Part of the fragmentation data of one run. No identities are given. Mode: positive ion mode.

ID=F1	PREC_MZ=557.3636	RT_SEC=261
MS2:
200.917 / 117
203.101 / 99
212.100 / 99
270.182 / 1000
271.186 / 227
272.196 / 621
274.172 / 106
279.059 / 99
286.178 / 962
287.170 / 242
288.194 / 572
324.228 / 129
351.917 / 129
410.478 / 133

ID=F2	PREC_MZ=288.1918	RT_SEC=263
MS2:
158.059 / 238
159.067 / 1000
160.070 / 168
162.053 / 390
172.074 / 316
173.078 / 72
175.062 / 216
183.066 / 75
184.073 / 230
185.081 / 89
186.088 / 261
198.088 / 316
199.093 / 93
286.179 / 655

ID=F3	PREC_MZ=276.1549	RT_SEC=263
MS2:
146.057 / 80
147.064 / 40
159.068 / 40
160.071 / 74
161.076 / 36
175.062 / 537
176.067 / 40
186.089 / 30
188.069 / 122
189.075 / 33
202.081 / 51
273.200 / 157
274.181 / 1000
276.157 / 88

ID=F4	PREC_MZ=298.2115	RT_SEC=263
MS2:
74.062 / 146
158.057 / 231
159.070 / 345
160.071 / 110
172.076 / 1000
173.074 / 217
175.063 / 114
184.076 / 334
188.074 / 121
198.089 / 213
203.019 / 110
240.132 / 149
243.900 / 132
296.201 / 160

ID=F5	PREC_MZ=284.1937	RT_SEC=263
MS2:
158.058 / 232
159.067 / 605
160.072 / 180
162.050 / 157
172.074 / 198
175.063 / 337
183.066 / 235
184.076 / 612
185.083 / 256
186.058 / 167
198.089 / 1000
199.096 / 182
212.104 / 142
226.117 / 180

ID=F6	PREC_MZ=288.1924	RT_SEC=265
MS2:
158.060 / 55
159.067 / 362
160.069 / 46
162.055 / 89
172.074 / 113
173.079 / 31
175.062 / 76
184.077 / 29
186.090 / 100
188.071 / 21
198.090 / 54
270.186 / 21
286.180 / 111
288.196 / 1000

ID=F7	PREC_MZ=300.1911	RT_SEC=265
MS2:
130.062 / 91
146.065 / 95
158.058 / 135
159.067 / 475
160.068 / 70
162.052 / 193
172.074 / 721
173.080 / 101
175.059 / 67
176.067 / 105
184.076 / 125
188.071 / 85
198.090 / 190
298.214 / 1000

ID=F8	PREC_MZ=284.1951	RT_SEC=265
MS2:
158.057 / 326
159.067 / 1000
162.054 / 156
172.074 / 518
174.054 / 172
175.062 / 193
183.066 / 225
184.075 / 724
185.084 / 190
186.075 / 199
198.089 / 876
199.096 / 161
200.100 / 171
212.107 / 178

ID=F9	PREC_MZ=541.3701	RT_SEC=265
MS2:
185.086 / 32
270.184 / 1000
271.188 / 187
272.199 / 578
273.206 / 107

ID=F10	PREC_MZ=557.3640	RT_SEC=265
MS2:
159.068 / 37
169.094 / 38
173.096 / 47
270.185 / 1000
271.188 / 185
272.201 / 577
273.199 / 85
284.201 / 167
286.177 / 258
287.178 / 48
288.198 / 514
289.190 / 57
300.196 / 40
310.130 / 41

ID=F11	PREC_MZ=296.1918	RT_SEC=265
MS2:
120.082 / 192
130.052 / 199
146.058 / 166
159.069 / 1000
160.071 / 397
172.074 / 589
197.078 / 172
198.093 / 199
202.084 / 232
220.206 / 179
226.896 / 152
240.152 / 159
265.149 / 258
296.196 / 470

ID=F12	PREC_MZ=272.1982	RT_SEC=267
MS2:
158.060 / 11
159.068 / 359
160.072 / 37
168.080 / 20
172.076 / 173
173.081 / 29
175.063 / 12
184.075 / 184
185.081 / 73
186.088 / 39
198.090 / 12
270.186 / 265
272.202 / 1000

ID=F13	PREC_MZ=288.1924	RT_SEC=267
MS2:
158.060 / 24
159.068 / 384
160.070 / 33
162.054 / 94
172.075 / 106
175.061 / 35
184.075 / 19
186.091 / 96
187.094 / 22
200.105 / 15
214.121 / 15
270.185 / 28
286.180 / 32
288.196 / 1000

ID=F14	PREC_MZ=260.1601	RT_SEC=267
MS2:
146.059 / 127
147.069 / 114
158.065 / 26
159.068 / 24
175.062 / 468
176.065 / 49
186.052 / 151
187.061 / 20
188.072 / 95
189.076 / 33
190.072 / 18
202.077 / 40
258.150 / 150
260.164 / 1000

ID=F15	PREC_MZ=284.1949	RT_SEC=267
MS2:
146.057 / 180
158.059 / 371
159.065 / 988
162.055 / 222
172.074 / 448
175.063 / 385
183.065 / 292
184.076 / 410
185.083 / 229
186.079 / 370
188.072 / 284
198.093 / 1000
226.118 / 321
284.196 / 532

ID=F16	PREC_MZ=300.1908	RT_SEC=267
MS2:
158.059 / 104
159.065 / 332
160.069 / 115
162.054 / 82
163.065 / 50
167.061 / 45
172.074 / 280
173.080 / 238
174.059 / 96
178.048 / 95
198.087 / 84
214.092 / 47
216.101 / 47
298.214 / 1000

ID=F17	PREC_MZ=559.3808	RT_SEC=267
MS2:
162.053 / 53
270.185 / 338
271.189 / 158
272.199 / 1000
273.203 / 237
286.178 / 59
288.193 / 911
289.199 / 170
540.075 / 37

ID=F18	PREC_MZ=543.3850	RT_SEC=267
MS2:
116.072 / 37
254.160 / 31
269.261 / 39
270.185 / 351
271.188 / 109
272.199 / 1000
273.201 / 399
275.852 / 30
281.321 / 37
288.189 / 44
289.201 / 36

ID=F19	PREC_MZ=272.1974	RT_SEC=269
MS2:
146.055 / 11
158.058 / 17
159.067 / 293
160.072 / 28
168.079 / 15
172.075 / 130
173.080 / 34
175.061 / 18
184.075 / 213
185.081 / 116
186.088 / 38
198.089 / 16
270.184 / 298
272.201 / 1000

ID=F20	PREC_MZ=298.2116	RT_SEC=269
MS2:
131.072 / 76
145.054 / 97
159.065 / 429
162.056 / 101
172.073 / 1000
173.077 / 126
183.061 / 85
184.074 / 202
210.016 / 80
211.093 / 76
213.104 / 91
216.101 / 113
217.067 / 85
296.200 / 254

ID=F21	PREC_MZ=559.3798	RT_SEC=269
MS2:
85.021 / 69
217.114 / 59
263.129 / 66
270.179 / 806
271.195 / 133
272.199 / 995
273.202 / 216
274.182 / 121
286.173 / 102
288.196 / 1000
289.187 / 78
307.050 / 83
352.993 / 66
360.191 / 92

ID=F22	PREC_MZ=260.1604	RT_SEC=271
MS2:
146.055 / 62
147.067 / 170
158.057 / 35
175.061 / 651
176.064 / 53
186.054 / 96
188.069 / 107
189.078 / 32
214.072 / 31
216.073 / 21
258.149 / 67
260.163 / 1000

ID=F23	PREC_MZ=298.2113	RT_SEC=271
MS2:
158.057 / 40
159.066 / 341
160.069 / 57
172.072 / 486
173.080 / 152
183.063 / 40
184.074 / 97
186.090 / 43
198.090 / 63
199.096 / 73
211.097 / 75
226.771 / 42
296.199 / 109
298.214 / 1000

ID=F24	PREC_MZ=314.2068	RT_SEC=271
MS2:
158.061 / 213
159.064 / 318
160.074 / 151
162.055 / 256
172.076 / 296
175.065 / 99
184.074 / 115
185.082 / 119
186.086 / 165
188.071 / 105
198.086 / 175
216.097 / 91
230.114 / 93
314.208 / 1000

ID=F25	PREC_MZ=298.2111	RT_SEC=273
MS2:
130.066 / 57
159.067 / 453
160.069 / 57
172.073 / 360
173.081 / 46
183.065 / 55
186.093 / 36
198.090 / 67
199.097 / 73
210.088 / 70
213.100 / 32
240.141 / 35
296.203 / 175
298.215 / 1000

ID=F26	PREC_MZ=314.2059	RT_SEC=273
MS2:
158.061 / 249
159.065 / 419
160.066 / 434
162.055 / 296
172.071 / 379
176.069 / 228
184.072 / 217
185.078 / 204
188.070 / 157
196.076 / 119
198.092 / 164
199.091 / 117
296.199 / 121
314.209 / 1000

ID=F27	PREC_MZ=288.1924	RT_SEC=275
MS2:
146.059 / 27
147.067 / 40
159.067 / 224
160.071 / 19
162.054 / 67
172.074 / 87
175.062 / 242
176.066 / 31
186.083 / 41
188.070 / 58
198.089 / 22
202.086 / 28
286.179 / 153
288.196 / 1000

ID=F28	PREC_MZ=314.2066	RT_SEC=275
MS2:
146.058 / 128
159.066 / 590
160.069 / 159
162.052 / 119
172.076 / 329
175.059 / 176
183.067 / 110
184.074 / 499
186.090 / 127
196.070 / 188
198.089 / 220
216.091 / 154
296.199 / 112
314.209 / 1000

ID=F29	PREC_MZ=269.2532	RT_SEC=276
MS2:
159.068 / 492
160.072 / 108
168.087 / 59
170.056 / 43
172.076 / 294
173.077 / 57
184.073 / 1000
185.085 / 546
186.086 / 258
187.095 / 53
188.070 / 50
198.086 / 68
199.102 / 47
201.079 / 45

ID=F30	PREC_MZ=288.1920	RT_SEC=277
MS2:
146.059 / 57
147.066 / 47
159.067 / 134
162.056 / 28
172.076 / 37
174.052 / 29
175.061 / 336
176.067 / 57
186.058 / 95
188.070 / 77
189.075 / 24
202.086 / 22
286.181 / 174
288.195 / 1000

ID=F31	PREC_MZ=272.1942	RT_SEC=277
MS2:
147.066 / 114
158.062 / 88
159.067 / 1000
160.069 / 234
172.076 / 397
173.084 / 132
175.058 / 164
184.076 / 490
185.082 / 342
186.069 / 80
198.090 / 95
202.086 / 131
214.110 / 70
270.184 / 901

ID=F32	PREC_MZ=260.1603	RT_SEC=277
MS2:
92.061 / 23
146.055 / 42
147.070 / 96
154.932 / 20
159.065 / 28
172.074 / 43
174.067 / 31
175.062 / 535
176.068 / 36
186.054 / 73
188.072 / 113
232.169 / 22
258.152 / 58
260.163 / 1000

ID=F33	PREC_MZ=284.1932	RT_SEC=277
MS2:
146.058 / 456
147.068 / 104
159.066 / 131
172.077 / 179
174.048 / 88
175.062 / 863
184.077 / 147
185.073 / 93
186.055 / 1000
188.066 / 316
192.063 / 101
198.094 / 140
200.066 / 103
214.089 / 113

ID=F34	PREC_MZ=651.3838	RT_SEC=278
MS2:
111.118 / 148
135.113 / 191
153.051 / 122
153.126 / 1000
154.135 / 186
171.137 / 843
173.142 / 87
185.101 / 125
189.146 / 136
193.089 / 99
239.088 / 156
275.110 / 107
314.164 / 156
422.995 / 107

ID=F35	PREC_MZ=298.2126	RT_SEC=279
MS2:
158.059 / 67
159.068 / 1000
160.071 / 104
172.074 / 932
173.081 / 196
184.076 / 76
185.081 / 47
186.090 / 70
196.079 / 32
198.089 / 44
199.094 / 45
210.092 / 51
296.197 / 161

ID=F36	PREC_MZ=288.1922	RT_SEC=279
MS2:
146.060 / 42
147.064 / 55
159.067 / 68
172.075 / 29
174.057 / 18
175.063 / 288
176.068 / 43
186.059 / 74
188.069 / 109
189.077 / 27
198.091 / 14
202.083 / 21
286.184 / 132
288.196 / 1000

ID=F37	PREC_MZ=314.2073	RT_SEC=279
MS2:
158.058 / 317
159.068 / 1000
160.073 / 216
162.055 / 188
172.076 / 696
174.055 / 179
175.062 / 361
183.068 / 132
184.076 / 448
185.079 / 200
186.091 / 142
188.071 / 136
210.088 / 133
216.101 / 168

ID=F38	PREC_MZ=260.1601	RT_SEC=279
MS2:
118.065 / 43
146.059 / 99
147.067 / 170
148.077 / 47
154.068 / 41
159.063 / 93
172.066 / 49
175.063 / 1000
176.066 / 134
186.055 / 192
188.070 / 150
189.073 / 106
231.121 / 46
258.147 / 172

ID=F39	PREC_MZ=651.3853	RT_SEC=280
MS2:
85.031 / 105
95.088 / 92
109.104 / 75
129.086 / 66
135.117 / 310
153.128 / 1000
159.061 / 79
171.136 / 549
191.049 / 66
201.068 / 77
213.067 / 73
239.088 / 156
293.166 / 88
323.093 / 66

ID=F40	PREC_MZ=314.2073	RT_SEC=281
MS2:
158.060 / 125
159.067 / 678
160.072 / 133
162.053 / 95
172.075 / 586
175.062 / 153
176.067 / 98
184.073 / 159
188.072 / 89
198.091 / 131
212.100 / 82
216.103 / 74
296.201 / 134
314.211 / 1000

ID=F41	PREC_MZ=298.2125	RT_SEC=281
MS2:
146.056 / 31
158.062 / 21
159.067 / 399
160.069 / 71
172.075 / 409
173.081 / 125
184.073 / 37
185.082 / 27
186.089 / 39
196.075 / 21
198.087 / 37
210.092 / 40
296.200 / 123
298.216 / 1000

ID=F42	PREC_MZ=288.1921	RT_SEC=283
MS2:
146.059 / 92
147.066 / 133
159.065 / 50
175.062 / 1000
176.067 / 114
186.054 / 146
188.070 / 202
189.075 / 46
202.086 / 41
286.190 / 146

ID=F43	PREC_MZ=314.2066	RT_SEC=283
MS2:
158.058 / 242
159.067 / 709
162.057 / 94
172.072 / 432
175.062 / 145
184.074 / 184
185.081 / 102
186.090 / 148
188.068 / 171
198.088 / 129
212.107 / 112
216.098 / 106
296.199 / 125
314.210 / 1000

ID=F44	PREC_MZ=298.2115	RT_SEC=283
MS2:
145.051 / 52
158.058 / 44
159.066 / 430
160.076 / 51
172.076 / 313
173.083 / 61
183.069 / 50
184.071 / 59
186.085 / 32
198.087 / 74
210.092 / 111
211.097 / 53
296.201 / 278
298.215 / 1000

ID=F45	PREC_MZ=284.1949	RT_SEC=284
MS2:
146.059 / 177
147.062 / 77
159.070 / 161
160.076 / 87
172.073 / 325
174.051 / 188
175.060 / 656
184.072 / 143
186.053 / 1000
188.069 / 221
189.074 / 157
198.088 / 179
200.067 / 89
284.199 / 398

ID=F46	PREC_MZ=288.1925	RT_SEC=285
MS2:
146.059 / 26
147.067 / 46
174.055 / 9
175.062 / 310
176.066 / 32
186.055 / 37
188.070 / 64
189.075 / 19
286.181 / 46
288.196 / 1000

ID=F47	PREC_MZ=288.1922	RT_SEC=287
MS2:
146.060 / 28
147.067 / 42
159.065 / 10
174.053 / 16
175.062 / 313
176.067 / 41
186.054 / 97
187.058 / 10
188.069 / 73
189.074 / 21
200.071 / 17
202.087 / 10
286.180 / 99
288.196 / 1000

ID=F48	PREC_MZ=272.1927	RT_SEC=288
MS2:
159.066 / 581
160.069 / 266
172.075 / 380
173.078 / 315
175.063 / 140
184.073 / 625
185.076 / 288
187.096 / 109
188.063 / 127
198.090 / 271
199.096 / 122
202.085 / 127
209.057 / 127
270.185 / 1000

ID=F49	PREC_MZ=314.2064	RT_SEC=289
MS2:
156.079 / 158
158.059 / 175
159.065 / 558
162.055 / 193
172.074 / 654
173.081 / 182
175.062 / 616
176.068 / 172
183.066 / 162
184.075 / 513
188.071 / 234
198.089 / 1000
202.086 / 195
312.226 / 215

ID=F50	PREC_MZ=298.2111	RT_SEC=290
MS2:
159.067 / 1000
160.070 / 124
168.084 / 142
172.073 / 597
173.079 / 278
175.061 / 134
184.076 / 393
185.082 / 335
186.088 / 165
188.064 / 121
196.070 / 121
210.090 / 294
211.094 / 207
296.200 / 390

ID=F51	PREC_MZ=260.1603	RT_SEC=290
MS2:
118.065 / 31
137.072 / 34
146.061 / 52
147.068 / 136
149.070 / 34
160.067 / 35
175.060 / 426
176.067 / 65
177.077 / 31
186.051 / 106
188.070 / 121
189.078 / 50
202.094 / 34
260.164 / 1000

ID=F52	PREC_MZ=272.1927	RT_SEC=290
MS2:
147.069 / 138
156.084 / 116
159.070 / 1000
160.066 / 297
172.076 / 465
173.087 / 95
175.058 / 297
177.017 / 125
184.073 / 526
185.083 / 457
186.072 / 121
188.065 / 112
200.105 / 103
270.181 / 896

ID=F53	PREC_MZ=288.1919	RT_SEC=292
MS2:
146.059 / 52
147.066 / 53
174.054 / 30
175.062 / 371
176.065 / 44
186.054 / 394
187.059 / 36
188.069 / 130
189.074 / 37
200.072 / 18
201.075 / 18
202.084 / 36
286.180 / 468
288.196 / 1000

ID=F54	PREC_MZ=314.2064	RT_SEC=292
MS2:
146.057 / 280
159.069 / 993
160.074 / 315
162.054 / 328
172.074 / 826
173.076 / 238
174.054 / 315
175.061 / 1000
183.068 / 379
184.075 / 344
187.056 / 283
188.070 / 530
198.090 / 579
312.224 / 630

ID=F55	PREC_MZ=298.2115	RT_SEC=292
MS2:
146.052 / 135
158.062 / 108
159.067 / 899
160.074 / 104
172.075 / 1000
173.077 / 198
174.087 / 83
175.062 / 243
184.075 / 333
185.081 / 397
186.083 / 270
198.085 / 146
211.090 / 99
296.195 / 349

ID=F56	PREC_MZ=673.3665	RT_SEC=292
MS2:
153.049 / 114
187.059 / 90
211.124 / 129
245.027 / 83
281.145 / 83
315.103 / 1000
317.121 / 81
333.119 / 158
381.261 / 884
382.267 / 158
503.242 / 264
527.314 / 360
529.317 / 85
673.374 / 879

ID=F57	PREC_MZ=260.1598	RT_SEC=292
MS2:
129.069 / 105
133.047 / 127
146.058 / 550
147.068 / 258
148.075 / 105
158.058 / 131
159.068 / 568
161.045 / 113
175.060 / 1000
176.066 / 192
186.055 / 332
188.070 / 188
189.072 / 170
258.155 / 258

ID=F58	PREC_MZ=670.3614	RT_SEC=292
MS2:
153.131 / 217
171.137 / 197
211.127 / 161
240.093 / 141
281.118 / 237
287.113 / 137
305.123 / 165
315.104 / 815
329.113 / 157
333.113 / 237
357.193 / 165
381.257 / 1000
503.241 / 337
527.318 / 361

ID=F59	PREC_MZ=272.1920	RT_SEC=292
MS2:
159.071 / 725
169.127 / 221
172.073 / 550
173.081 / 229
174.053 / 351
175.063 / 328
176.077 / 260
184.074 / 473
185.079 / 550
186.082 / 733
196.068 / 229
198.082 / 313
230.986 / 252
270.183 / 1000

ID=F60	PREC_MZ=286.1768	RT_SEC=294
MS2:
146.060 / 156
147.068 / 54
174.056 / 94
175.063 / 809
176.067 / 59
184.076 / 32
186.055 / 1000
187.057 / 61
188.070 / 234
189.077 / 43
200.071 / 136
201.077 / 81
202.085 / 150

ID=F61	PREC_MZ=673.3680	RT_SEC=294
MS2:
85.028 / 83
171.068 / 70
211.130 / 143
315.103 / 645
333.119 / 95
381.261 / 643
382.266 / 153
409.175 / 123
410.176 / 57
503.244 / 279
504.254 / 143
527.320 / 168
528.326 / 88
673.377 / 1000

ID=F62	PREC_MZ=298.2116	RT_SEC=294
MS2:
146.055 / 71
159.067 / 1000
160.078 / 155
168.083 / 141
172.076 / 531
173.079 / 137
175.064 / 135
184.075 / 726
185.081 / 533
186.089 / 135
198.087 / 82
199.100 / 221
214.083 / 68
296.196 / 85

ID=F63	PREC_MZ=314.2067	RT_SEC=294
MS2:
146.061 / 134
159.068 / 604
160.070 / 91
162.051 / 105
172.073 / 123
174.058 / 101
175.061 / 303
184.073 / 235
186.073 / 76
188.071 / 264
198.090 / 178
298.215 / 98
312.229 / 435
314.208 / 1000

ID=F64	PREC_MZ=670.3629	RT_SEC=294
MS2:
129.051 / 167
153.057 / 203
153.129 / 253
171.134 / 248
185.015 / 170
211.124 / 178
221.020 / 203
315.107 / 462
317.120 / 237
381.262 / 1000
391.160 / 201
503.248 / 409
527.315 / 446
561.284 / 209

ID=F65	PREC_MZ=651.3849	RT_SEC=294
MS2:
85.026 / 49
129.053 / 65
135.114 / 233
136.119 / 41
153.055 / 61
153.127 / 958
154.130 / 109
171.065 / 46
171.138 / 1000
172.139 / 125
189.147 / 97
239.089 / 90
293.124 / 87
341.268 / 42

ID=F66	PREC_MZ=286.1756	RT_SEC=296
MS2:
130.066 / 27
146.059 / 96
147.071 / 54
174.052 / 35
175.061 / 400
176.065 / 80
186.054 / 728
187.057 / 53
188.068 / 172
189.070 / 45
200.071 / 39
201.078 / 28
202.088 / 57
286.180 / 1000

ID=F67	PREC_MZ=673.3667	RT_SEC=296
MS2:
147.061 / 50
211.134 / 64
263.113 / 49
315.104 / 430
316.102 / 81
333.116 / 110
381.261 / 462
382.262 / 67
391.165 / 50
503.241 / 284
504.256 / 80
527.309 / 217
528.319 / 152
673.376 / 1000

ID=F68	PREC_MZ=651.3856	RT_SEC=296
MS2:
85.027 / 40
97.063 / 76
135.114 / 161
153.053 / 43
153.127 / 1000
154.130 / 77
171.064 / 49
171.136 / 857
172.141 / 69
189.148 / 74
201.076 / 39
239.091 / 108
257.104 / 38
275.115 / 44

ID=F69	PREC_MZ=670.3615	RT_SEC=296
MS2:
85.027 / 201
129.054 / 282
153.124 / 237
171.139 / 127
183.062 / 191
211.132 / 242
245.031 / 148
288.184 / 117
315.105 / 1000
331.129 / 160
381.259 / 715
409.171 / 173
503.246 / 338
527.325 / 257

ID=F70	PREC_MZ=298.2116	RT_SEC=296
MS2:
144.050 / 61
159.068 / 969
160.074 / 88
168.080 / 168
172.076 / 549
173.081 / 253
175.059 / 63
183.064 / 61
184.075 / 1000
185.081 / 599
186.089 / 329
199.096 / 115
235.082 / 60
296.197 / 121

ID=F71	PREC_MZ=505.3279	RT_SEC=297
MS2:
97.062 / 157
107.086 / 110
111.113 / 196
116.079 / 49
135.114 / 147
153.126 / 1000
154.135 / 57
171.138 / 513
184.074 / 49
200.105 / 65
271.159 / 57
302.201 / 78
411.266 / 59
503.342 / 82

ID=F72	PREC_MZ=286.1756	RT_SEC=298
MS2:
146.060 / 174
147.063 / 87
172.074 / 60
174.052 / 119
175.062 / 571
176.067 / 90
186.054 / 1000
187.058 / 130
188.069 / 252
189.074 / 62
200.072 / 64
201.081 / 64
202.081 / 85
214.090 / 33

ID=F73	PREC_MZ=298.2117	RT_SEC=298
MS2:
159.066 / 535
160.069 / 99
168.080 / 92
172.074 / 503
173.080 / 116
184.075 / 1000
185.081 / 486
186.088 / 269
198.095 / 47
296.200 / 45

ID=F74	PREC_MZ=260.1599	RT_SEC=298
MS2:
107.046 / 58
118.065 / 56
130.067 / 98
133.050 / 64
146.060 / 143
147.061 / 79
175.061 / 716
176.062 / 105
188.067 / 113
198.090 / 60
202.085 / 107
233.112 / 58
258.146 / 100
260.163 / 1000

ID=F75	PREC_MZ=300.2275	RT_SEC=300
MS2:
159.068 / 671
160.072 / 56
168.080 / 39
172.076 / 384
173.081 / 79
184.075 / 390
185.082 / 158
186.088 / 73
198.090 / 44
298.217 / 1000

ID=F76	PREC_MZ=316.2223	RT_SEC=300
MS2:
146.057 / 80
147.064 / 44
159.067 / 369
162.054 / 113
172.075 / 92
174.058 / 44
175.061 / 319
176.067 / 81
186.082 / 40
188.071 / 181
189.075 / 57
298.219 / 45
314.212 / 733
316.226 / 1000

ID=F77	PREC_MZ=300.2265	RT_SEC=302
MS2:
145.052 / 48
159.067 / 496
160.070 / 70
168.077 / 80
172.073 / 342
173.078 / 99
184.075 / 421
185.082 / 229
186.090 / 72
198.088 / 90
214.124 / 31
298.216 / 1000

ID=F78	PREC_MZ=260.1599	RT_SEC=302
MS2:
130.074 / 72
146.064 / 181
147.074 / 120
159.073 / 105
160.069 / 89
162.052 / 139
171.048 / 70
174.054 / 129
175.061 / 747
176.064 / 115
186.057 / 107
188.074 / 115
203.074 / 72
260.164 / 1000

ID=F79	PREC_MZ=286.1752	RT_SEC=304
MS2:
146.060 / 134
147.066 / 107
159.064 / 32
174.052 / 60
175.062 / 612
176.063 / 59
186.055 / 1000
187.059 / 100
188.069 / 220
200.068 / 79
201.072 / 32
202.085 / 74
216.099 / 36
284.167 / 37

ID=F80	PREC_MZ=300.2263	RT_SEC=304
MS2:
158.060 / 86
159.068 / 325
160.067 / 128
168.081 / 65
171.064 / 31
172.075 / 275
173.084 / 61
175.059 / 35
184.074 / 425
185.081 / 204
186.092 / 49
187.092 / 39
198.088 / 87
298.216 / 1000

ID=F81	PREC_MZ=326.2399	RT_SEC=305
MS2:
120.047 / 74
146.030 / 108
159.065 / 217
160.068 / 175
172.071 / 340
173.076 / 95
180.048 / 133
183.064 / 86
185.083 / 152
190.032 / 175
198.091 / 219
199.096 / 133
225.109 / 78
324.228 / 1000

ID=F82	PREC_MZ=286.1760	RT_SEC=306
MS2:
133.050 / 50
146.060 / 114
147.064 / 82
159.063 / 43
175.062 / 682
176.065 / 57
186.054 / 920
187.057 / 90
188.072 / 293
189.076 / 67
200.070 / 97
201.076 / 48
202.090 / 70
286.180 / 1000

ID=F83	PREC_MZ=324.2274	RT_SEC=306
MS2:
146.028 / 174
159.069 / 697
160.069 / 142
170.067 / 248
172.076 / 1000
173.087 / 156
177.110 / 151
184.075 / 431
185.082 / 284
190.031 / 220
198.093 / 454
199.099 / 326
212.100 / 202
225.109 / 160

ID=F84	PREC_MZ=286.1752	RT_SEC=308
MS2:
130.060 / 50
146.058 / 203
147.064 / 96
172.074 / 66
174.055 / 145
175.063 / 779
176.072 / 88
186.055 / 1000
187.058 / 178
188.070 / 212
200.072 / 115
201.077 / 98
202.089 / 55
214.084 / 65

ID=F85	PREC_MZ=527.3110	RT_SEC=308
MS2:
116.987 / 88
169.049 / 141
185.009 / 98
211.128 / 1000
212.126 / 104
229.144 / 138
329.136 / 82
357.188 / 343
358.193 / 237
378.877 / 88
381.259 / 910
382.263 / 133
402.101 / 82
433.243 / 146

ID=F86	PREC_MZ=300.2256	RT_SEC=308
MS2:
145.050 / 137
159.067 / 876
160.068 / 126
172.075 / 584
173.082 / 218
184.076 / 478
185.078 / 610
186.088 / 197
188.074 / 75
198.085 / 71
214.091 / 101
244.070 / 75
259.153 / 75
298.216 / 1000

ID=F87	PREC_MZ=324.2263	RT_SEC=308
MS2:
158.057 / 59
159.067 / 217
160.075 / 137
172.073 / 552
173.081 / 104
174.090 / 35
182.099 / 41
184.074 / 106
185.081 / 137
196.077 / 68
198.090 / 396
211.090 / 50
212.110 / 53
324.230 / 1000

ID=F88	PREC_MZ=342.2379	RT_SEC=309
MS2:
159.066 / 256
160.074 / 56
162.052 / 56
172.074 / 117
184.072 / 77
186.089 / 76
199.096 / 55
200.102 / 62
214.120 / 48
230.115 / 48
242.149 / 35
244.136 / 60
324.238 / 37
342.241 / 1000

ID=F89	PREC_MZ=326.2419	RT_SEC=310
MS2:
159.068 / 593
160.072 / 232
161.079 / 67
172.074 / 1000
173.080 / 282
183.062 / 116
184.073 / 284
185.079 / 257
186.090 / 120
198.090 / 398
199.091 / 93
200.100 / 78
212.106 / 87
324.232 / 930

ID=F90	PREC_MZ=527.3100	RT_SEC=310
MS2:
159.021 / 75
169.044 / 138
211.129 / 1000
229.144 / 95
255.116 / 69
287.130 / 99
305.125 / 91
357.183 / 578
358.193 / 302
381.262 / 868
382.254 / 158
397.436 / 69
411.214 / 95
417.130 / 81

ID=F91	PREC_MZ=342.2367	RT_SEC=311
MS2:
95.082 / 300
127.003 / 336
158.058 / 391
159.066 / 1000
163.065 / 318
168.978 / 282
171.031 / 400
172.072 / 291
175.066 / 509
184.074 / 318
228.137 / 591
238.122 / 382
296.148 / 309
340.214 / 336

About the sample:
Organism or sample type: Pseudomonas aeruginosa
Instrument: microTOF LC
Preparation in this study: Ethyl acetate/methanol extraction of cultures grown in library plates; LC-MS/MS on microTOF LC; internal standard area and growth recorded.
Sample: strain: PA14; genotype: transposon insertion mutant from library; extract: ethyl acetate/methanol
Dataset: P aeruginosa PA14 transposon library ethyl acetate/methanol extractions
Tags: proteomics
